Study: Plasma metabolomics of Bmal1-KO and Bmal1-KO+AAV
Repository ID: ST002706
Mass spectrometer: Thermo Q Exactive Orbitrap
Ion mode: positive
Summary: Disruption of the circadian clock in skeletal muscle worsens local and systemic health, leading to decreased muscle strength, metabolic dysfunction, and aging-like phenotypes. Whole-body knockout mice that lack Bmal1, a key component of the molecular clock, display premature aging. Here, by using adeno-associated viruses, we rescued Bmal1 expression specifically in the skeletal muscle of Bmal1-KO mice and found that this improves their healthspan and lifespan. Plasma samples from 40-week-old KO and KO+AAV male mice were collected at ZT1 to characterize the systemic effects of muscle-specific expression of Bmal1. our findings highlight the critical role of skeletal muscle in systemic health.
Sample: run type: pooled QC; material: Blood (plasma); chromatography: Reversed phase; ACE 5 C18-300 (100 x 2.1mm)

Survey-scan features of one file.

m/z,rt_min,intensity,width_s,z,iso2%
186.980,0.06,6.1e6,1,1,17
406.747,0.06,5.7e6,1,2,-
91.505,0.06,5.5e6,1,-,-
434.229,0.06,5.3e6,1,1,3
113.017,0.06,4.6e6,1,-,-
407.754,0.06,4.6e6,1,2,-
111.968,0.06,4.2e6,1,-,-
131.974,0.06,3.7e6,1,-,-
138.995,0.06,3.5e6,1,-,-
117.028,0.06,3.1e6,1,-,-
139.988,0.06,3.0e6,1,-,-
286.891,0.06,3.0e6,1,-,-
140.995,0.06,2.7e6,1,-,-
101.509,0.06,2.7e6,1,-,-
112.520,0.06,2.6e6,1,-,-
431.755,0.06,2.5e6,1,-,-
432.762,0.06,2.5e6,1,2,-
100.014,0.06,2.4e6,1,-,-
108.518,0.06,2.2e6,1,-,-
103.956,0.06,2.1e6,1,-,-
131.533,0.06,2.1e6,1,-,-
478.328,0.06,2.1e6,1,-,-
152.994,0.06,2.0e6,1,-,-
136.966,0.06,2.0e6,1,-,-
305.898,0.06,1.8e6,1,-,-
114.964,0.06,1.7e6,1,-,-
100.932,0.06,1.6e6,1,-,-
758.568,0.06,1.6e6,1,1,-
200.995,0.06,1.6e6,1,-,-
105.520,0.06,1.5e6,1,-,-
72.937,0.06,1.5e6,1,-,-
117.959,0.06,1.5e6,1,-,-
158.972,0.06,1.5e6,1,-,-
359.165,0.06,1.5e6,1,-,-
124.087,0.06,1.4e6,1,-,-
420.262,0.06,1.4e6,1,-,-
369.350,0.06,1.4e6,1,1,-
78.999,0.06,1.3e6,1,-,-
418.249,0.06,1.3e6,1,-,-
760.582,0.06,1.2e6,1,1,-
155.974,0.06,1.2e6,1,-,-
163.990,0.06,1.2e6,1,-,-
77.501,0.06,1.2e6,1,-,-
138.980,0.06,1.2e6,1,-,-
327.917,0.06,1.1e6,1,-,-
506.361,0.06,1.1e6,1,1,-
142.991,0.06,1.1e6,1,-,-
107.518,0.06,1.1e6,1,-,-
406.249,0.06,1.0e6,1,-,-
429.372,0.06,9.6e5,1,-,-
430.378,0.06,9.6e5,1,1,-
157.973,0.06,9.5e5,1,-,-
132.531,0.06,9.4e5,1,-,-
417.742,0.06,9.0e5,1,-,-
91.009,0.06,9.0e5,1,-,-
226.011,0.06,8.8e5,1,-,-
77.001,0.06,8.7e5,1,-,-
168.987,0.06,8.3e5,1,-,-
101.012,0.06,8.2e5,1,-,-
223.988,0.06,8.2e5,2,-,-
335.166,0.06,8.1e5,1,-,-
92.504,0.06,7.9e5,1,-,-
228.195,0.06,7.6e5,1,-,-
147.976,0.06,7.6e5,1,-,-
197.000,0.06,7.4e5,1,-,-
213.982,0.06,7.2e5,1,-,-
102.509,0.06,7.1e5,1,-,-
326.919,0.06,6.8e5,1,-,-
479.730,0.06,6.8e5,1,-,-
79.997,0.06,6.3e5,1,-,-
185.982,0.06,6.0e5,1,-,-
361.166,0.06,6.0e5,1,-,-
118.028,0.06,5.9e5,1,-,-
136.468,0.06,5.8e5,1,-,-
91.006,0.06,5.6e5,1,-,-
78.501,0.06,5.2e5,1,-,-
119.025,0.06,5.1e5,1,-,-
422.762,0.06,5.0e5,1,-,-
226.179,0.06,4.8e5,1,-,-
137.987,0.06,4.7e5,1,-,-
113.518,0.06,4.6e5,1,-,-
430.747,0.06,3.9e5,1,-,-
201.990,0.06,3.7e5,1,-,-
117.529,0.06,3.7e5,1,-,-
782.567,0.06,2.8e6,1,1,28
786.599,0.06,2.7e6,1,1,13
111.519,0.06,2.6e6,1,-,-
153.993,0.06,1.7e6,1,-,-
338.340,0.06,1.3e6,1,1,-
83.061,0.06,1.2e6,1,-,-
100.011,0.06,1.1e6,1,-,-
810.598,0.06,7.6e5,1,1,-
808.582,0.06,6.0e5,1,1,-
101.071,0.06,4.0e5,1,-,-
431.251,0.06,3.9e5,1,-,-
81.521,0.07,8.0e5,1,-,-
143.039,0.07,7.8e5,4,-,-
147.970,0.07,4.0e5,1,-,-
130.521,0.07,3.7e5,1,-,-
90.526,0.07,4.2e6,3,-,-
102.034,0.07,3.0e6,1,-,-
82.538,0.07,1.6e6,5,-,-
94.045,0.07,1.6e6,1,-,-
167.012,0.07,7.2e5,1,-,-
119.014,0.07,4.0e5,2,-,-
158.961,0.08,9.3e6,3,1,-
130.966,0.08,8.2e6,2,1,-
171.992,0.08,7.1e6,2,1,-
199.987,0.08,2.1e6,2,-,-
128.971,0.08,5.0e5,2,-,-
169.997,0.08,4.2e5,2,-,-
169.977,0.08,4.0e5,3,1,-
148.977,0.08,3.0e6,6,1,-
128.951,0.08,1.1e6,18,-,-
156.966,0.08,5.8e5,3,-,-
176.971,0.09,8.5e5,30,1,-
129.091,0.15,5.2e5,31,1,-
127.112,0.16,3.8e5,36,-,-
221.153,0.17,4.7e5,36,1,-
87.044,0.18,7.0e5,35,-,-
114.091,0.19,4.2e5,37,-,-
116.053,0.21,5.2e5,27,-,-
156.042,0.22,8.9e5,28,1,7
161.969,0.22,8.2e5,26,-,-
140.961,0.22,3.7e5,1,-,-
123.044,0.23,8.5e5,32,-,-
107.049,0.28,5.6e5,34,-,-
162.967,0.35,3.7e5,29,-,-
118.086,0.57,3.1e6,37,-,-
97.008,0.58,4.0e6,3,-,-
125.002,0.58,4.0e6,3,1,1
152.997,0.58,1.7e6,2,-,-
120.024,0.58,1.5e7,3,1,1
158.002,0.58,1.4e7,3,1,1
130.008,0.58,1.4e7,3,1,1
106.992,0.58,4.9e6,3,1,1
148.018,0.58,4.5e6,3,1,1
134.987,0.58,2.5e6,3,1,1
176.013,0.58,1.8e6,3,1,-
78.997,0.58,1.5e6,3,-,-
174.984,0.58,1.4e6,3,-,-
143.039,0.58,1.3e6,2,1,-
184.969,0.58,9.6e5,3,-,-
198.000,0.58,6.0e5,3,-,-
222.960,0.58,4.1e5,2,-,-
102.013,0.58,2.8e6,3,1,-
90.526,0.62,1.3e7,2,-,-
79.018,0.62,1.2e7,3,-,-
70.013,0.62,2.9e6,2,-,-
118.484,0.62,2.8e6,2,-,-
102.970,0.62,2.0e6,2,-,-
117.984,0.62,1.9e6,2,-,-
117.484,0.62,1.7e6,2,-,-
127.489,0.62,1.5e6,3,-,-
81.521,0.62,1.3e6,2,-,-
105.003,0.62,9.8e5,3,1,15
106.476,0.62,5.9e5,2,-,-
79.520,0.62,5.4e5,3,-,-
105.976,0.62,4.6e5,3,-,-
128.491,0.62,4.4e5,3,-,-
118.984,0.62,1.9e7,2,-,-
125.986,0.62,1.0e7,2,1,-
127.989,0.62,1.0e7,3,1,2
109.979,0.62,8.8e6,2,-,-
128.019,0.62,7.8e6,3,1,13
182.902,0.62,7.6e6,2,1,-
98.471,0.62,7.1e6,2,-,-
99.003,0.62,6.0e6,3,-,-
107.476,0.62,5.9e6,2,1,25
110.009,0.62,4.5e6,2,1,12
126.998,0.62,3.6e6,3,-,-
84.960,0.62,3.5e6,2,-,-
143.996,0.62,2.7e6,3,1,-
89.466,0.62,2.6e6,2,-,-
154.907,0.62,2.1e6,2,-,-
116.481,0.62,1.6e6,3,-,-
139.497,0.62,1.5e6,3,-,-
130.492,0.62,1.5e6,2,-,-
151.035,0.62,1.3e6,3,1,15
181.902,0.62,1.2e6,2,-,-
82.538,0.62,1.1e6,3,-,-
108.978,0.62,9.5e5,2,-,-
223.928,0.62,9.5e5,2,-,-
91.028,0.62,9.3e5,2,-,-
180.901,0.62,8.2e5,2,-,-
106.976,0.62,8.2e5,3,-,-
119.486,0.62,7.5e5,2,-,-
97.471,0.62,7.4e5,2,-,-
210.950,0.62,7.2e5,2,-,-
179.902,0.62,6.9e5,2,-,-
108.988,0.62,6.9e5,2,-,-
86.993,0.62,6.7e5,3,-,-
116.983,0.62,5.9e5,2,-,-
96.971,0.62,5.6e5,2,-,-
233.966,0.62,5.3e5,2,-,-
102.990,0.62,4.7e5,2,-,-
136.994,0.62,4.5e5,4,-,-
107.978,0.62,4.1e5,2,-,-
120.981,0.62,4.0e5,3,1,-
167.012,0.62,3.8e5,3,-,-
88.966,0.62,3.7e5,2,1,-
122.019,0.62,1.8e7,2,1,-
150.014,0.62,8.2e6,3,1,1
132.003,0.62,8.0e6,2,1,-
99.531,0.62,3.0e6,3,-,-
145.035,0.62,3.0e6,2,1,2
182.985,0.62,2.3e6,4,1,-
104.009,0.62,1.8e6,2,1,7
97.971,0.62,9.7e5,2,-,-
126.489,0.62,9.0e5,3,-,-
141.958,0.63,9.5e6,3,1,-
159.969,0.63,3.5e6,4,1,-
80.993,0.63,7.9e5,2,-,-
139.963,0.63,5.9e5,4,-,-
154.993,0.63,3.8e5,3,-,-
176.980,0.63,1.1e6,3,-,-
113.964,0.63,8.9e5,3,-,-
88.024,0.63,3.7e6,4,-,-
193.989,0.64,3.6e5,2,-,-
139.982,0.65,1.0e6,2,-,-
163.107,0.66,8.9e6,2,1,-
145.097,0.66,1.2e6,2,1,-
128.070,0.66,8.0e5,2,1,-
133.097,0.66,4.2e6,2,1,-
116.071,0.66,2.5e6,2,1,-
140.068,0.66,1.9e6,5,1,-
115.087,0.66,8.9e5,2,1,-
147.112,0.67,5.1e6,2,1,-
130.086,0.67,1.3e6,2,1,-
169.115,0.67,6.0e5,2,1,-
153.121,0.67,4.9e5,2,1,-
139.105,0.67,4.7e5,2,1,-
161.087,0.67,4.6e5,2,-,-
145.113,0.67,3.9e5,2,-,-
90.977,0.68,3.8e6,2,1,-
226.951,0.68,6.5e5,2,-,-
179.030,0.69,1.3e7,2,1,1
195.003,0.69,6.9e6,2,1,1
210.977,0.69,3.2e6,2,1,-
178.029,0.69,3.1e6,2,-,-
142.990,0.69,2.0e6,2,-,-
231.043,0.69,1.4e6,2,1,-
75.003,0.69,1.2e6,2,-,-
283.057,0.69,1.2e6,2,1,-
247.017,0.69,1.2e6,2,1,-
299.030,0.69,1.1e6,2,1,-
351.044,0.69,1.1e6,2,1,-
194.003,0.69,1.1e6,2,-,-
387.084,0.69,6.7e5,2,1,-
403.057,0.69,6.7e5,2,1,-
367.018,0.69,6.5e5,2,1,-
315.004,0.69,5.7e5,2,-,-
262.991,0.69,5.2e5,2,-,-
350.043,0.69,4.5e5,2,-,-
455.071,0.69,4.5e5,2,1,-
230.042,0.69,4.5e5,2,-,-
419.031,0.69,4.4e5,2,1,-
439.097,0.69,4.2e5,2,1,-
386.083,0.69,3.6e5,2,-,-
163.056,0.69,1.1e7,2,1,1
335.070,0.69,1.1e6,2,1,-
127.016,0.69,1.1e6,2,-,-
89.069,0.69,9.4e5,3,1,-
267.083,0.69,5.9e5,2,1,-
319.096,0.69,5.6e5,2,1,-
334.069,0.69,5.1e5,2,-,-
282.056,0.69,4.8e5,2,-,-
162.055,0.69,3.5e6,2,-,-
111.043,0.69,2.2e6,2,1,-
215.069,0.69,6.1e5,2,1,-
110.042,0.69,5.3e5,2,-,-
161.054,0.69,4.4e5,2,-,-
125.115,0.70,7.5e5,4,1,-
184.066,0.70,5.6e5,2,-,-
165.013,0.70,4.1e5,3,-,-
162.085,0.71,8.3e5,2,-,-
168.093,0.71,5.7e5,2,-,-
176.100,0.71,6.8e5,2,1,-
124.094,0.71,6.6e5,5,-,-
229.082,0.71,5.3e5,2,1,-
247.038,0.71,5.3e5,2,-,-
156.076,0.72,9.1e6,3,1,-
187.135,0.72,5.4e5,2,1,-
181.127,0.72,7.2e5,1,-,-
203.109,0.72,6.1e5,2,-,-
223.074,0.73,9.9e6,2,1,4
241.030,0.73,8.9e6,2,1,9
139.982,0.73,7.4e5,3,-,-
197.100,0.73,6.2e5,1,-,-
76.040,0.73,5.2e5,2,-,-
176.971,0.73,4.8e5,3,-,-
186.956,0.73,4.7e5,2,1,-
175.118,0.73,2.9e7,2,1,-
292.197,0.73,1.2e6,1,1,-
159.969,0.73,1.0e6,2,1,24
148.977,0.73,8.4e5,2,-,-
106.050,0.73,3.4e6,2,1,-
158.961,0.73,3.0e6,2,1,-
141.958,0.73,2.2e6,2,1,12
130.966,0.73,1.1e6,2,-,-
130.008,0.73,9.9e5,3,-,-
158.003,0.73,9.8e5,3,-,-
79.018,0.73,6.2e5,2,-,-
128.951,0.73,6.1e5,2,-,-
90.526,0.73,6.1e5,2,-,-
182.985,0.73,5.9e5,2,1,60
110.071,0.74,1.1e6,2,1,-
132.030,0.74,8.4e5,2,-,-
88.024,0.74,5.3e5,2,-,-
99.531,0.74,4.2e5,2,-,-
184.969,0.74,4.0e5,2,-,-
236.938,0.74,3.6e5,2,-,-
114.061,0.74,7.2e6,1,1,-
134.045,0.74,4.6e6,2,1,1
198.087,0.74,1.8e6,1,1,-
152.082,0.74,1.0e6,1,1,-
114.562,0.74,6.7e5,1,-,-
116.034,0.74,6.7e5,2,1,-
88.040,0.74,5.2e5,2,-,-
148.004,0.74,4.9e5,2,-,-
126.022,0.74,4.2e6,2,1,15
170.092,0.75,2.2e7,3,1,-
227.113,0.75,4.9e6,2,1,1
312.979,0.75,5.2e5,2,1,-
90.055,0.75,2.9e6,3,1,-
124.087,0.76,7.2e5,3,1,-
281.007,0.76,9.9e5,3,1,2
216.992,0.76,4.3e5,3,1,-
262.997,0.77,5.8e6,3,1,2
235.002,0.77,2.3e6,3,1,2
191.013,0.77,5.4e5,3,-,-
106.086,0.77,4.5e5,2,-,-
120.066,0.78,3.1e6,3,-,-
132.065,0.78,9.6e6,2,1,1
241.129,0.79,3.5e6,2,1,1
102.055,0.79,4.6e5,4,-,-
148.060,0.80,9.4e6,2,1,1
121.068,0.80,9.0e6,2,1,-
212.102,0.80,3.4e6,2,1,1
130.050,0.80,1.7e6,2,1,-
121.570,0.80,9.3e5,2,-,-
176.103,0.82,1.1e7,2,1,1
159.076,0.82,4.2e6,2,1,1
158.961,0.82,2.2e6,73,-,-
130.966,0.82,8.0e5,72,-,-
128.951,0.83,4.6e5,73,-,-
186.956,0.83,3.8e5,73,-,-
148.977,0.83,7.4e5,73,-,-
87.044,0.84,1.3e6,3,1,-
86.060,0.84,7.7e5,2,1,-
104.071,0.85,1.0e7,3,1,-
116.071,0.91,2.4e7,2,1,-
252.174,0.95,6.5e5,2,1,-
125.986,0.95,5.8e5,78,1,-
136.092,0.95,7.2e5,2,-,-
269.183,0.95,6.0e5,1,1,-
93.074,0.95,4.3e5,2,1,-
135.095,0.96,7.3e7,2,1,-
162.076,0.96,8.1e6,2,1,1
141.958,0.96,2.2e6,73,-,-
144.065,0.96,1.0e6,2,1,-
157.077,0.96,9.4e5,2,1,-
132.077,0.96,4.5e5,2,1,-
110.009,0.96,4.1e5,74,1,-
86.060,0.98,5.7e5,3,1,-
104.071,0.98,7.4e6,3,1,-
117.085,0.98,1.7e6,3,-,-
227.124,0.98,1.5e6,2,1,-
114.066,0.98,2.3e7,2,1,-
249.106,0.98,1.7e6,3,1,-
136.048,0.99,2.4e6,3,1,-
145.050,1.03,6.9e5,3,1,4
139.042,1.03,4.6e6,3,1,5
161.024,1.03,3.2e6,3,1,5
140.068,1.09,1.2e6,14,-,-
269.062,1.10,7.7e6,3,1,8
136.042,1.10,2.7e6,3,1,4
134.027,1.10,7.1e5,3,1,-
135.035,1.10,5.0e5,3,-,-
112.032,1.10,1.9e6,3,1,-
89.030,1.10,1.5e6,3,-,-
184.985,1.12,4.1e5,73,-,-
159.969,1.13,1.4e6,72,-,-
128.019,1.13,9.5e5,73,-,-
118.086,1.19,1.7e7,3,1,-
72.081,1.19,1.4e6,3,1,-
79.018,1.21,1.1e6,73,-,-
90.526,1.21,1.1e6,72,-,-
156.042,1.23,9.0e5,41,-,-
182.985,1.23,6.4e5,73,-,-
176.971,1.23,4.6e5,73,1,-
204.097,1.36,4.3e5,3,1,-
99.531,1.40,7.4e5,72,-,-
150.058,1.51,1.8e7,3,1,4
133.032,1.51,3.2e6,3,1,4
104.053,1.51,1.1e6,3,1,5
105.037,1.75,1.6e6,3,1,6
88.024,1.87,1.2e6,71,-,-
189.019,1.96,5.4e5,3,-,-
287.979,2.02,4.5e5,8,-,-
